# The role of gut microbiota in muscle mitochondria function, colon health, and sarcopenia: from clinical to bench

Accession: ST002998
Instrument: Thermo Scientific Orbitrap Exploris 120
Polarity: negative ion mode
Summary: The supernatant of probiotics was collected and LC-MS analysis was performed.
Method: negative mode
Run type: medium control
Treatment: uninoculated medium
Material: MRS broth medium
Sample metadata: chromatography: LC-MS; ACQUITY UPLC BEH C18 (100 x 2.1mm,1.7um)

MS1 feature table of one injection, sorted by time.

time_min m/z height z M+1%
0.46 155.0 8.3e5 - -
0.46 202.0 6.9e5 - -
0.46 149.0 6.9e5 - -
0.46 117.0 6.6e5 - -
0.46 251.1 4.8e5 - -
0.46 307.1 4.3e5 - -
0.46 265.1 3.3e5 - -
0.46 353.1 1.6e5 - -
0.46 355.2 1.6e5 - -
0.47 179.0 1.4e6 - -
0.47 383.3 1.4e6 1 18
0.47 323.1 7.9e5 - -
0.47 391.2 1.4e5 - -
0.47 314.1 1.0e5 - -
0.48 309.1 1.4e6 1 28
0.48 236.1 1.2e6 - -
0.48 248.1 8.3e5 - -
0.48 375.2 7.6e5 - -
0.48 535.3 6.6e5 - -
0.48 443.2 5.3e5 - -
0.48 205.0 5.1e5 - -
0.48 418.2 3.5e5 - -
0.48 341.2 3.3e5 - -
0.48 315.1 2.6e5 - -
0.49 170.1 1.7e6 - -
0.49 140.0 8.9e5 - -
0.49 318.1 7.4e5 - -
0.49 271.2 3.2e5 - -
0.49 672.3 2.1e5 - -
0.49 760.4 1.8e5 - -
0.50 180.1 1.6e6 - -
0.50 327.1 1.2e6 - -
0.50 247.1 1.2e6 - -
0.50 99.0 1.1e6 - -
0.50 159.0 9.5e5 - -
0.50 405.1 7.8e5 - -
0.50 689.4 7.0e5 - -
0.50 328.1 6.7e5 - -
0.50 365.0 4.2e5 - -
0.50 649.4 2.7e5 - -
